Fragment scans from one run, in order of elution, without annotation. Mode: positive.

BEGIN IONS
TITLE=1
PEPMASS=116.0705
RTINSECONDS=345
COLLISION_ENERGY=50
70.0650 100
116.0705 20
END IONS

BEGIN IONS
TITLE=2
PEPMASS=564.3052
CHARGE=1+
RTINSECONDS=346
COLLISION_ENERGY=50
70.0652 100
228.4259 46
215.1367 42
97.3315 39
72.0808 38
228.4029 38
81.5398 34
120.2121 34
125.2726 34
230.5387 33
END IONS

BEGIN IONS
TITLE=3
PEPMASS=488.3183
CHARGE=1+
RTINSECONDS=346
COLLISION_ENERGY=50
118.0863 100
70.0649 73
410.7265 47
405.7855 47
103.1287 42
204.7956 41
END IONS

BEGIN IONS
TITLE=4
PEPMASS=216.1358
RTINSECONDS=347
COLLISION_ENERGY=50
70.0650 100
71.0683 55
END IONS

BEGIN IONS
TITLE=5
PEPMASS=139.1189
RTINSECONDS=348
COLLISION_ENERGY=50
92.1100 100
47.0532 16
74.0866 15
70.0651 11
END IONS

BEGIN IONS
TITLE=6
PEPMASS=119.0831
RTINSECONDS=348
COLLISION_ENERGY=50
60.0762 100
59.0729 78
59.0685 52
58.0650 42
END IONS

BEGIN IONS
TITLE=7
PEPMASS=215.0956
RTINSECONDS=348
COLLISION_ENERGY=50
70.0650 100
END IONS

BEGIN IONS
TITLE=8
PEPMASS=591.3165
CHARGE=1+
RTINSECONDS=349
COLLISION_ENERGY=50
70.0649 100
136.0770 52
110.0708 38
147.1836 34
165.0968 32
END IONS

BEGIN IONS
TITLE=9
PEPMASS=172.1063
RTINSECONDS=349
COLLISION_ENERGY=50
126.1006 100
88.4281 13
130.5235 13
139.9515 13
83.2315 11
47.5922 11
46.1120 11
END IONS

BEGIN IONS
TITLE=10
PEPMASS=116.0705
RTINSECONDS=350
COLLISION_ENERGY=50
70.0650 100
116.0705 19
END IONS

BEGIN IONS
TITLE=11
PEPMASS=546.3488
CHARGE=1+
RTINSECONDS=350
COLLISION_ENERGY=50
70.0648 100
215.1398 20
66.0995 16
95.8915 15
END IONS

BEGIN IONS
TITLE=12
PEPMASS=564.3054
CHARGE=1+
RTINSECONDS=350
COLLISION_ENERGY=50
70.0649 100
215.1397 21
363.8835 14
124.0136 14
END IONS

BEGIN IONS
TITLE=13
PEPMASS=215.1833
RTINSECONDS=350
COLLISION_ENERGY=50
70.0650 100
END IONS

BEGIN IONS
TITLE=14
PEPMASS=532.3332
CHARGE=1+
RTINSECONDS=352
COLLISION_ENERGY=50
70.0650 100
215.1390 21
72.0808 16
201.1241 9
END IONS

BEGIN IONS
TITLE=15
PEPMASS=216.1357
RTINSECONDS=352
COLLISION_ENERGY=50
70.0650 100
71.0683 62
END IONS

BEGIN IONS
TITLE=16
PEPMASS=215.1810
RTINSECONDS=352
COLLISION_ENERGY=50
70.0650 100
END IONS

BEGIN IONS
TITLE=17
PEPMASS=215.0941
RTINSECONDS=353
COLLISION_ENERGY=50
70.0650 100
END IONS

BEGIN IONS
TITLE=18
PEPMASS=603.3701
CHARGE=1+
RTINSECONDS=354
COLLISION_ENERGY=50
70.0649 100
183.1489 26
86.0962 11
180.9980 9
END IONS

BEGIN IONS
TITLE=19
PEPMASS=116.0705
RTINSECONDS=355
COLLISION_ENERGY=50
70.0650 100
116.0705 19
END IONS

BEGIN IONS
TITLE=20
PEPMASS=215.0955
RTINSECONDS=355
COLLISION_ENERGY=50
70.0650 100
END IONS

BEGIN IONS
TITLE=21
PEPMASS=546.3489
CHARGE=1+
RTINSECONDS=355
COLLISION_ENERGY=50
70.0650 100
233.1278 12
190.0163 10
177.9699 9
END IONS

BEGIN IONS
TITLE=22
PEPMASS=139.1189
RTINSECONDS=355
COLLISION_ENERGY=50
92.1102 100
74.0866 11
87.9296 11
128.0863 11
END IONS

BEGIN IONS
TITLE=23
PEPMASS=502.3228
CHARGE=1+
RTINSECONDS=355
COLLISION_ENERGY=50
228.4326 100
228.4002 77
70.0650 26
452.0458 14
200.8296 11
END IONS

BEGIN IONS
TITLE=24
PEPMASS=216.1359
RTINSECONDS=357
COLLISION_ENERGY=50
70.0650 100
71.0683 59
END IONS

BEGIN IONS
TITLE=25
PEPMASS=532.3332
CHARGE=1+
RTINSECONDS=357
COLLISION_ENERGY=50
70.0651 100
197.0983 21
271.7670 21
169.8364 19
END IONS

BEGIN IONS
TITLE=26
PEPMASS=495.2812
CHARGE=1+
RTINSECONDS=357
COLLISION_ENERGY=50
228.4058 100
228.4380 41
426.7616 19
288.7371 18
70.0652 17
139.3593 16
102.1811 16
309.5170 16
213.2784 15
62.2532 15
END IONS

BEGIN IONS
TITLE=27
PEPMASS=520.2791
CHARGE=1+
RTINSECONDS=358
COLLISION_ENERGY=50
70.0651 100
215.1404 27
229.9907 25
114.9376 23
END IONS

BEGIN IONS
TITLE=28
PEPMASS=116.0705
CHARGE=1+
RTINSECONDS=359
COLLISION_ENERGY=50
70.0650 100
116.0705 19
END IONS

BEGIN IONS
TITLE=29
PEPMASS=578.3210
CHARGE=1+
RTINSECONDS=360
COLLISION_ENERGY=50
70.0651 100
228.4044 46
228.4355 27
247.1101 19
185.5596 14
142.6899 14
127.4781 13
93.7350 13
68.1589 13
137.8562 13
END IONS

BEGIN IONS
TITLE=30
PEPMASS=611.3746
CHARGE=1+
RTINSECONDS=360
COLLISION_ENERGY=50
228.4179 100
70.0651 49
228.4737 17
228.3603 15
301.1784 14
228.3769 14
217.9872 13
80.2713 13
END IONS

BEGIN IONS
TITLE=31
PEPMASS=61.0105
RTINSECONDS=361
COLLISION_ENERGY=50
61.0106 100
45.9871 8
46.9444 1
46.9269 1
END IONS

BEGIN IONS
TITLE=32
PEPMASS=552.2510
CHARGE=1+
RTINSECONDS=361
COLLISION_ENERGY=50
70.0650 100
228.4209 89
293.2494 23
433.1741 22
END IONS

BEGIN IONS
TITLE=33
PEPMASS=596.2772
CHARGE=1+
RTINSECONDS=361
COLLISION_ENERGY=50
70.0650 100
228.4193 36
247.1092 16
121.5272 11
221.4422 9
191.7203 8
END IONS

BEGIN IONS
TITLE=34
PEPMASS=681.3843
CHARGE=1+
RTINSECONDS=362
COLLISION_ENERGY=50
86.0966 100
173.1288 99
72.0808 85
367.7440 58
END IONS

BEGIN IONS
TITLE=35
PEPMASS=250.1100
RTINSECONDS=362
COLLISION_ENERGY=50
70.0650 100
71.0683 56
END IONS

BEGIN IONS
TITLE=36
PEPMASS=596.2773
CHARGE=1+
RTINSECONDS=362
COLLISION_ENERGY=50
228.4103 100
70.0650 90
247.1140 9
109.6055 8
85.2026 8
114.8343 8
234.1571 7
102.2953 7
111.6836 7
80.7846 7
END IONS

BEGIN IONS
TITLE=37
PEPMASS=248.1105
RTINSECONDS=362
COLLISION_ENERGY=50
70.0650 100
71.0683 53
END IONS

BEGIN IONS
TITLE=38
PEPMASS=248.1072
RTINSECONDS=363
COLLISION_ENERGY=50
70.0650 100
71.0683 55
END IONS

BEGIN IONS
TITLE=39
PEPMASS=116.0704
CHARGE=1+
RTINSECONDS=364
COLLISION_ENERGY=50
70.0650 100
116.0705 20
END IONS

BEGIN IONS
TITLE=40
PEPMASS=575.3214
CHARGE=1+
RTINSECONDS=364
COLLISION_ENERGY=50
70.0651 100
226.1558 98
209.1281 96
125.0706 94
86.0961 92
72.0810 84
344.7992 61
END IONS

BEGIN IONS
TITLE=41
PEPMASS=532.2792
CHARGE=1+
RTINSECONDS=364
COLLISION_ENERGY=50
228.4249 100
99.8984 16
152.9388 15
END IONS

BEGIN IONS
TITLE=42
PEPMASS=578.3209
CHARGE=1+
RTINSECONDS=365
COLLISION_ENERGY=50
228.4295 100
70.0651 62
228.3989 42
569.8140 25
END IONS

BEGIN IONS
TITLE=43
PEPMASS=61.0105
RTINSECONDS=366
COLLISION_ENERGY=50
61.0105 100
45.9871 7
42.0337 1
END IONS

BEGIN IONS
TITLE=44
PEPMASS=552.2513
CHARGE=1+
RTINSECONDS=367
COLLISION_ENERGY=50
228.4238 100
70.0651 33
280.8382 7
97.5792 6
252.6062 6
407.6280 6
189.6750 6
65.1865 6
238.2005 5
61.7994 5
END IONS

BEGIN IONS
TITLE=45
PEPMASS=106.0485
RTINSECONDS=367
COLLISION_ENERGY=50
63.0063 100
56.0494 50
60.0444 6
END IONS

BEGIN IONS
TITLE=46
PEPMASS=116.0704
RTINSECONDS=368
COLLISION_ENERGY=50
70.0650 100
116.0705 20
END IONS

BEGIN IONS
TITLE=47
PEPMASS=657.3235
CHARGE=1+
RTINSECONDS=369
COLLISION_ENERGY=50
372.1566 100
70.0651 90
308.1581 62
578.5365 51
END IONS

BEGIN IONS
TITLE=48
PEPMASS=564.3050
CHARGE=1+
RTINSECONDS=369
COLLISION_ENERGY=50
228.4263 100
70.0652 27
104.5458 12
82.2997 12
120.4058 12
438.0362 12
142.6626 11
END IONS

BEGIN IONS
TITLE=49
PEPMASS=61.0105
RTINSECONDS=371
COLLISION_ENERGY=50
61.0106 100
45.9871 7
43.7494 1
45.7723 1
42.4611 1
END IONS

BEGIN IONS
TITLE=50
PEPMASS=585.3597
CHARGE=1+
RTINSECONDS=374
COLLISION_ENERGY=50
209.1291 100
226.1550 93
70.0652 69
125.0708 49
86.0966 37
378.3307 29
155.8609 29
502.8434 28
519.0892 27
72.0806 26
END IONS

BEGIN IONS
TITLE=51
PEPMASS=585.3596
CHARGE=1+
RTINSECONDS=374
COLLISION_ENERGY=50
70.0650 100
116.0706 47
72.0808 45
86.0967 43
270.9287 35
END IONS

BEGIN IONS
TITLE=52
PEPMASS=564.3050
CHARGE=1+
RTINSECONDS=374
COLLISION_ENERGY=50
228.4178 100
69.4027 16
165.3489 16
153.6749 15
END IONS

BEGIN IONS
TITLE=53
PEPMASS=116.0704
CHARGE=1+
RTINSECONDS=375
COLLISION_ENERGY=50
70.0650 100
116.0705 20
END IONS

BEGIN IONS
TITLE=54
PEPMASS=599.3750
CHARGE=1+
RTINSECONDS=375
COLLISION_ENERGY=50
209.1285 100
70.0650 84
86.0966 76
226.1557 76
153.8492 55
477.9560 46
273.2186 44
363.8978 43
END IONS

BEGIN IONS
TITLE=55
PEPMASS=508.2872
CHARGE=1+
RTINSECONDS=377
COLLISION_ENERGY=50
60.0555 100
70.0651 26
468.1132 7
267.0008 7
END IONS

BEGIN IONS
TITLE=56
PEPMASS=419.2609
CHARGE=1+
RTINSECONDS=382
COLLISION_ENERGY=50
86.0966 100
60.0554 98
72.0810 70
215.8713 68
END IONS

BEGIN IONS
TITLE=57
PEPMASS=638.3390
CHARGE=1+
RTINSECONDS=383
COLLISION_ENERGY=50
136.0762 100
70.0651 98
116.0708 75
72.0808 46
84.0813 41
514.1745 35
229.7650 34
END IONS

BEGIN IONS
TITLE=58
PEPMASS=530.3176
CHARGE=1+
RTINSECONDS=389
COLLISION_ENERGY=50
72.0808 100
86.0603 68
70.0651 47
171.0774 39
311.8088 32
300.7209 31
307.3273 30
95.0709 29
81.9787 27
END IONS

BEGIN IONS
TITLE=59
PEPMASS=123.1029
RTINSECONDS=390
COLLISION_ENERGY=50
76.0941 100
59.0675 26
105.0744 9
END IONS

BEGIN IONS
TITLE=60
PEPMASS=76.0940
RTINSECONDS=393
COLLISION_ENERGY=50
59.0675 100
76.0941 84
60.0673 14
END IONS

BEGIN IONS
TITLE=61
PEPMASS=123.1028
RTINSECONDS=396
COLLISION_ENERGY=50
76.0941 100
59.0676 19
END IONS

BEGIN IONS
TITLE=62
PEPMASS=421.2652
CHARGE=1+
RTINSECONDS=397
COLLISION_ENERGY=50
228.4176 100
96.4449 11
145.3488 10
69.7749 10
285.2230 9
249.6359 9
74.1761 9
END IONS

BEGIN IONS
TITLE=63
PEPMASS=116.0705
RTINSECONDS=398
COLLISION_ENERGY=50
70.0650 100
116.0704 22
END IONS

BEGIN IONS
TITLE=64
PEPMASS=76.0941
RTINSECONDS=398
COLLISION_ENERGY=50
59.0675 100
76.0941 79
60.0673 15
END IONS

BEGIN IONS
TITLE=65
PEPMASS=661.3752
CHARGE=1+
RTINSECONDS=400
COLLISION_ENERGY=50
228.4103 100
70.0652 42
228.4404 12
93.7975 10
257.3102 9
165.6124 9
74.2482 9
144.2781 9
79.0569 9
END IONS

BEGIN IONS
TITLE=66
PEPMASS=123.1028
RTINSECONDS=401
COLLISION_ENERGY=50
76.0940 100
59.0675 19
END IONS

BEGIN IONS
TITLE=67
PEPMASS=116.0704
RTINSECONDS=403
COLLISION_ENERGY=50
70.0650 100
116.0705 22
END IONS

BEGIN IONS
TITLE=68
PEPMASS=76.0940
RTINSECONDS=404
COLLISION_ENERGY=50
59.0675 100
76.0941 82
60.0672 15
END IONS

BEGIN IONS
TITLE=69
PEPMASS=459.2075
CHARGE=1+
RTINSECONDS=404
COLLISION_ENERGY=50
70.0650 100
116.0706 42
190.9253 21
126.8494 20
END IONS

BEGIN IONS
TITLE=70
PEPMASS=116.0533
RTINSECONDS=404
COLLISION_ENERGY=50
70.0650 100
END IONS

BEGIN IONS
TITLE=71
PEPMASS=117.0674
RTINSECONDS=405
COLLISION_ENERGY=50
71.0683 100
70.0650 28
END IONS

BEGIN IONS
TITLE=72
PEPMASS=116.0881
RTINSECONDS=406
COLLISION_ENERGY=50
70.0650 100
END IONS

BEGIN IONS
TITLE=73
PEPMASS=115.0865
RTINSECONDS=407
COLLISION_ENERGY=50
70.0650 100
END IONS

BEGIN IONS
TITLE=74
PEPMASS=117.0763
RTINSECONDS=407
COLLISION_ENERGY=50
71.0683 100
70.0650 28
117.0740 27
END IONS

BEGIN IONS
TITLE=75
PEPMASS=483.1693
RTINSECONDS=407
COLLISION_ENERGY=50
110.0716 100
370.1584 36
271.0896 34
146.1853 25
END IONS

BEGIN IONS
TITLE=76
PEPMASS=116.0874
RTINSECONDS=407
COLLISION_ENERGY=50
70.0650 100
END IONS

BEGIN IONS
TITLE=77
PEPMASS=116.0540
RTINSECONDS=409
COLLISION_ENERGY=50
70.0650 100
END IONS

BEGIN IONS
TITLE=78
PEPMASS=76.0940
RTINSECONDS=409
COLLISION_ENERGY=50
59.0675 100
76.0941 75
60.0674 15
58.0651 7
END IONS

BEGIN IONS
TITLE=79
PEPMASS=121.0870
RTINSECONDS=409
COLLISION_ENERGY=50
74.0784 100
121.0871 18
END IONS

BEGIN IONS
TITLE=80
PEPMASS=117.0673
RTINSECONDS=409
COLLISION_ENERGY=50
71.0683 100
70.0650 28
END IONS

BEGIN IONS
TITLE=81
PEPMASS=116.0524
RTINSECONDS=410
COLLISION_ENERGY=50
70.0650 100
END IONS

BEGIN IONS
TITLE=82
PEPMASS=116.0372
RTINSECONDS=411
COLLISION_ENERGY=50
70.0650 100
END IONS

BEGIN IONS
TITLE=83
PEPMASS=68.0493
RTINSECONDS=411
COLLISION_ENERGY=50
68.0494 100
41.0385 5
END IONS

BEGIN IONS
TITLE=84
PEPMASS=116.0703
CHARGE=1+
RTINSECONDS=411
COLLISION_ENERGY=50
70.0650 100
116.0705 22
END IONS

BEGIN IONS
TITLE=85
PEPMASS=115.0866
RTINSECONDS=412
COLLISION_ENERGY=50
70.0650 100
END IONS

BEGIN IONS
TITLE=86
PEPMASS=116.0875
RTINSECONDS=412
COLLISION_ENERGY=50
70.0650 100
END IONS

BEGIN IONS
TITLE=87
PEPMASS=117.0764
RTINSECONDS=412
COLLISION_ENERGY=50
71.0683 100
70.0650 29
117.0741 28
END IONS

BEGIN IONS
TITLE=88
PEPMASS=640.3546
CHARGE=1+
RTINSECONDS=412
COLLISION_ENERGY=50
86.0962 100
72.0808 50
185.1653 34
617.5705 33
END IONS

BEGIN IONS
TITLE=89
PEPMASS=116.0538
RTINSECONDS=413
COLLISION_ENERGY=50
70.0650 100
END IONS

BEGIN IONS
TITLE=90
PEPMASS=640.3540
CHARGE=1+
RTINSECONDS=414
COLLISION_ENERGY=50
583.1127 100
86.0967 97
625.1858 85
417.2074 80
END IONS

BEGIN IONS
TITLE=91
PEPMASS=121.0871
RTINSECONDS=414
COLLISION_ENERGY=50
74.0784 100
121.0872 19
END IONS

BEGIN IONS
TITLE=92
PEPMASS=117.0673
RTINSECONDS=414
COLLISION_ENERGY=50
71.0683 100
70.0650 30
END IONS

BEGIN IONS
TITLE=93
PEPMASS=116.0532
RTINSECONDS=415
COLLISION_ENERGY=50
70.0650 100
END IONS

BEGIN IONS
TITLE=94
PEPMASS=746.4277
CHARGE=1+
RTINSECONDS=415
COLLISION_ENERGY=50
187.1082 100
173.1287 43
637.5013 35
319.3100 34
END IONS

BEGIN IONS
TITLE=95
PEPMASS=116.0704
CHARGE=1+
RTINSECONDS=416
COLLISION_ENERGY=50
70.0651 100
116.0706 19
END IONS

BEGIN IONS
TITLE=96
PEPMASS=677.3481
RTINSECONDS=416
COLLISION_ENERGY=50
221.0930 100
147.9958 98
78.0520 88
245.1429 84
END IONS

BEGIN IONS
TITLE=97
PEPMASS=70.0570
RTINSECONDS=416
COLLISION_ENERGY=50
43.0541 100
68.0494 92
41.0384 50
END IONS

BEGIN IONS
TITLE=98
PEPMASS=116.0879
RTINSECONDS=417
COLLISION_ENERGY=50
70.0650 100
END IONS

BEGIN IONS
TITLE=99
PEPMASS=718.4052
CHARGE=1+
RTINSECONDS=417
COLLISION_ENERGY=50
183.1494 100
86.0962 94
511.0111 57
179.8235 52
END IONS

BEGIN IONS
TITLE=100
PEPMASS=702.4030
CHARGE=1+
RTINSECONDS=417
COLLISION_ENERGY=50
228.4175 100
187.1073 8
311.6874 5
75.9814 4
96.2906 4
92.8215 4
END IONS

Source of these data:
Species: Escherichia coli
Mass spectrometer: Thermo Orbitrap Exploris 240
This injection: dose: 4x MIC; strain: clinical isolate; time: 2 h; material: culture supernatant; sample source: E coli bacteria medium supernatant; treatment: 4MIC CZA - 0MIC TGC
Project: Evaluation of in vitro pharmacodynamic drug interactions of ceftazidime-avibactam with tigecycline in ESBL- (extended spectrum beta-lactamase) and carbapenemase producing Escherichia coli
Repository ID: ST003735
